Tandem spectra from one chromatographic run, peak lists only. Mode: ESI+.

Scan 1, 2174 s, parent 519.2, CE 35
strong (>30%): 357.1 487.1 501.1
medium (5-30%): 203.0 258.7 259.0 283.2 325.1 325.3 339.2 358.1 373.1 443.1 459.1 460.1 469.0 469.2 469.9 488.2 489.1 500.1 502.2

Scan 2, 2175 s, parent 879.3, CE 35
strong (>30%): 733.1 734.1
medium (5-30%): 431.1 432.2 735.1

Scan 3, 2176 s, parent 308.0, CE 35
strong (>30%): 244.0 265.8 280.0
medium (5-30%): 174.9 176.9 201.9 208.0 209.0 245.0 266.8 281.0 289.9
weak (<5%): 173.9 179.9 202.9 216.0 222.6 222.9 235.2 237.9 245.9 291.0

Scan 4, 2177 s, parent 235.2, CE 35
strong (>30%): 85.9
medium (5-30%): 86.9

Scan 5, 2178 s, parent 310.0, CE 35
strong (>30%): 176.9 203.9 243.9 245.9 267.8 281.9
medium (5-30%): 201.8 202.0 208.1 208.9 210.0 224.9 245.0 247.0 252.9 266.9 268.8 280.9 282.9
weak (<5%): 202.9 207.9 290.9

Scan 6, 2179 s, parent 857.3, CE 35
strong (>30%): 303.0 448.9
medium (5-30%): 711.0
weak (<5%): 465.1

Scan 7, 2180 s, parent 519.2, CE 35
strong (>30%): 357.1 487.1 501.1
medium (5-30%): 258.8 259.0 283.0 325.0 325.2 339.1 356.0 358.2 373.2 443.1 459.2 460.1 469.0 469.3 471.3 486.7 487.7 488.1 489.2

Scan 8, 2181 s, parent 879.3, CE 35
strong (>30%): 431.1 733.0
medium (5-30%): 734.1 735.0
weak (<5%): 432.1

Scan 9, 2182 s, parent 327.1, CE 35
strong (>30%): 176.9
weak (<5%): 309.0

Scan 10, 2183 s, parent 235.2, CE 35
strong (>30%): 85.9
medium (5-30%): 86.9

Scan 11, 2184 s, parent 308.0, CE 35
strong (>30%): 177.0 201.9 244.0 265.9 279.9
medium (5-30%): 144.9 174.9 179.9 207.9 209.0 245.0 266.9 280.9
weak (<5%): 165.8 202.8 215.7 215.9 222.9 237.7 287.4 289.9

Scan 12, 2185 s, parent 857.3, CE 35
strong (>30%): 302.9 448.9
weak (<5%): 528.8 529.1 530.9 692.3 693.5 694.0 710.8 711.1 837.3 837.9

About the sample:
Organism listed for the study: Lotus japonicus
Acquired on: LTQ-FT (Thermo Fisher Scientific)
This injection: organism: Lotus japonicus; tissue: stem; ecotype: MG-20
Title: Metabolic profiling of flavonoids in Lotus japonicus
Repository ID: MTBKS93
